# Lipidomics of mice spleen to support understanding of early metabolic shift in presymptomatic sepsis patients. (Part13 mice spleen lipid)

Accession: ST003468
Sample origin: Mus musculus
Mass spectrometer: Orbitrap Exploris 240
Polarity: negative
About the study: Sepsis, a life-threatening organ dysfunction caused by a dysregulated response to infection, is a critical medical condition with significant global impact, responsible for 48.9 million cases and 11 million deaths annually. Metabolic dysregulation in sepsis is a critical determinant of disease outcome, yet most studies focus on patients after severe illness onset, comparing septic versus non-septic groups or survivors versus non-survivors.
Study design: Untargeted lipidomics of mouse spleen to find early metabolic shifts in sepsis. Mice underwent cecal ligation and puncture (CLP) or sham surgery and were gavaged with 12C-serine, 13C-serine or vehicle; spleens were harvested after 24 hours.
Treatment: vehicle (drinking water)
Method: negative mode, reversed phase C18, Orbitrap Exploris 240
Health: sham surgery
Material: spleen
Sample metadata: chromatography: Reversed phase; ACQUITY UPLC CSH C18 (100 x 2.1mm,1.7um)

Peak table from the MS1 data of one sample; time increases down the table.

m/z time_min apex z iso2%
734.018 3.82 6.2e5 1 83
568.112 3.82 4.6e5 1 87
715.126 3.82 2.7e5 - -
738.014 3.82 2.6e5 1 -
559.216 3.83 4.6e5 1 -
845.014 3.83 4.2e5 - -
578.141 3.84 5.1e5 1 51
588.170 3.84 2.0e5 - -
755.115 3.89 1.5e6 1 52
784.068 3.89 1.4e6 1 47
341.048 3.89 2.1e5 - -
721.127 3.90 8.3e5 1 81
748.146 3.90 5.3e5 1 42
685.151 3.90 2.4e5 1 55
804.014 3.90 1.9e5 1 67
667.140 3.90 1.6e5 1 -
505.051 3.91 3.0e5 1 32
821.116 3.91 1.6e5 1 74
447.064 3.92 2.1e5 - -
210.950 3.93 5.5e5 - -
205.840 3.93 4.8e5 - -
521.082 3.93 2.4e5 - -
201.802 3.93 1.7e5 - -
218.817 3.93 1.7e5 - -
492.109 3.93 1.6e5 1 94
841.501 3.94 8.8e5 1 14
207.837 3.94 5.0e5 - -
256.955 3.94 4.6e5 - -
221.025 3.94 3.4e5 - -
493.242 3.94 3.3e5 1 -
215.868 3.94 3.0e5 - -
721.148 3.94 2.3e5 - -
217.866 3.94 2.1e5 - -
209.834 3.94 1.9e5 - -
502.137 3.94 1.8e5 1 81
299.002 3.95 2.7e5 - -
783.113 3.97 4.6e5 1 47
832.094 3.97 2.7e5 1 34
841.987 3.97 2.1e5 1 -
850.017 3.97 2.0e5 1 78
839.990 3.97 1.8e5 1 -
261.892 3.98 1.9e5 - -
744.047 3.99 2.6e5 1 -
734.018 3.99 1.6e5 - -
867.517 4.02 3.2e5 1 -
671.098 4.03 1.3e6 1 47
447.064 4.03 3.1e5 1 26
743.139 4.03 2.9e5 - -
221.889 4.03 2.8e5 - -
373.045 4.03 2.7e5 1 -
495.221 4.03 2.5e5 - -
445.238 4.03 2.3e5 1 -
225.897 4.03 1.8e5 - -
505.051 4.04 1.4e6 1 30
202.079 4.04 1.2e6 1 -
667.141 4.04 9.8e5 1 31
519.103 4.04 8.0e5 1 27
454.134 4.04 6.8e5 1 71
383.189 4.04 5.9e5 1 -
821.116 4.04 5.2e5 1 64
448.099 4.04 5.0e5 1 11
849.110 4.04 4.8e5 - -
850.111 4.04 4.3e5 1 47
402.163 4.04 4.2e5 1 32
203.087 4.04 3.8e5 - -
235.926 4.04 3.4e5 - -
744.137 4.04 3.4e5 1 35
504.116 4.04 3.3e5 1 68
219.892 4.04 3.2e5 - -
249.978 4.04 3.1e5 - -
421.226 4.04 3.0e5 1 -
468.186 4.04 2.5e5 - -
229.921 4.04 2.2e5 - -
283.264 4.04 2.1e5 - -
650.458 4.04 1.9e5 1 -
464.163 4.04 1.8e5 - -
470.183 4.04 1.7e5 - -
666.453 4.04 1.6e5 - -
685.151 4.05 1.2e6 1 45
239.949 4.05 1.6e5 - -
721.126 4.06 1.3e6 1 87
412.192 4.06 4.5e5 - -
885.489 4.06 1.7e5 1 -
711.148 4.06 1.6e5 - -
748.146 4.07 8.0e5 1 59
784.068 4.07 7.4e5 1 54
645.131 4.07 2.0e5 - -
731.154 4.09 7.4e5 1 51
774.039 4.09 5.7e5 1 71
755.114 4.09 4.9e5 1 53
947.182 4.09 1.9e5 1 71
647.128 4.09 1.8e5 1 37
924.075 4.10 2.3e5 1 61
922.078 4.10 2.0e5 1 -
445.085 4.11 3.1e5 1 25
803.142 4.11 2.3e5 - -
431.032 4.12 1.4e6 1 23
828.094 4.12 1.2e6 1 51
297.047 4.12 1.1e6 - -
521.082 4.12 9.9e5 1 29
546.174 4.12 7.3e5 1 88
510.197 4.12 7.2e5 1 57
593.122 4.12 6.2e5 1 -
461.116 4.12 4.8e5 1 26
720.149 4.12 2.6e5 - -
604.461 4.12 2.5e5 1 -
470.121 4.12 2.4e5 1 82
224.027 4.12 2.2e5 - -
371.065 4.12 2.2e5 1 -
550.168 4.12 2.1e5 1 -
808.035 4.13 1.0e6 1 106
298.047 4.13 1.8e5 - -
299.044 4.13 1.7e5 - -
745.118 4.14 1.1e6 1 60
655.068 4.14 3.4e5 - -
669.118 4.14 2.9e5 1 41
656.069 4.14 2.4e5 - -
657.067 4.15 1.8e5 1 -
781.093 4.15 1.6e5 1 80
768.109 4.16 6.4e5 1 41
711.161 4.16 3.6e5 1 55
667.194 4.16 2.8e5 1 32
859.111 4.16 2.7e5 1 54
1290.263 4.16 2.1e5 1 -
844.036 4.16 2.1e5 1 59
752.047 4.17 1.1e6 1 16
740.021 4.17 7.3e5 1 51
738.022 4.17 6.5e5 1 -
762.072 4.17 3.7e5 1 -
772.135 4.17 2.3e5 1 59
800.034 4.17 2.2e5 1 43
798.034 4.17 1.9e5 1 -
783.162 4.17 1.7e5 1 -
771.058 4.17 1.7e5 1 73
834.004 4.17 1.6e5 1 79
815.082 4.17 1.6e5 - -
725.121 4.18 5.8e5 1 36
754.080 4.18 1.9e5 1 102
803.103 4.20 4.9e5 1 74
744.048 4.20 4.8e5 1 84
734.018 4.21 3.0e5 1 101
843.517 4.24 2.5e5 1 17
828.095 4.26 2.6e5 1 -
341.049 4.27 2.4e5 - -
595.101 4.27 1.8e5 1 34
299.002 4.28 2.0e5 - -
861.489 4.29 2.2e5 1 -
859.112 4.31 3.0e5 1 53
844.035 4.31 2.9e5 1 53
781.094 4.31 1.6e5 1 96
834.006 4.32 4.8e5 1 100
815.081 4.32 3.4e5 1 69
867.518 4.34 2.9e5 1 26
798.127 4.35 5.0e5 - -
800.127 4.35 4.0e5 - -
974.024 4.35 1.8e5 - -
843.517 4.35 1.8e5 1 -
924.037 4.36 1.3e6 1 92
789.144 4.36 8.3e5 1 48
934.067 4.36 3.3e5 1 50
940.088 4.36 3.1e5 1 39
854.497 4.36 2.3e5 1 -
781.115 4.36 2.3e5 1 -
909.971 4.36 1.7e5 1 -
819.517 4.37 5.5e5 1 21
849.111 4.37 3.4e5 1 74
731.066 4.37 3.1e5 1 50
461.116 4.37 2.4e5 1 -
912.012 4.38 1.8e5 1 -
938.090 4.39 3.4e5 1 -
930.057 4.39 2.7e5 1 -
869.010 4.39 2.3e5 1 -
879.114 4.39 2.2e5 1 -
780.116 4.39 1.8e5 - -
963.991 4.39 1.6e5 1 -
905.978 4.40 9.8e5 1 61
903.980 4.40 5.6e5 1 -
779.115 4.40 2.1e5 - -
965.992 4.40 2.0e5 - -
975.024 4.40 1.8e5 1 -
871.008 4.41 2.8e5 - -
654.087 4.41 2.0e5 1 -
203.074 4.41 1.8e5 - -
875.142 4.42 1.3e6 1 61
860.066 4.42 1.3e6 1 54
797.126 4.42 8.2e5 - -
799.131 4.42 7.8e5 1 -
203.087 4.42 4.9e5 - -
824.145 4.42 4.8e5 1 58
888.011 4.42 4.6e5 1 41
886.013 4.42 4.0e5 1 -
653.087 4.42 2.5e5 - -
719.103 4.42 1.7e5 1 -
717.104 4.44 2.6e5 - -
521.082 4.44 2.1e5 1 -
718.105 4.44 2.0e5 - -
784.049 4.45 1.5e6 1 43
593.122 4.45 8.8e5 1 34
1097.201 4.45 7.6e5 1 -
722.050 4.45 3.1e5 1 64
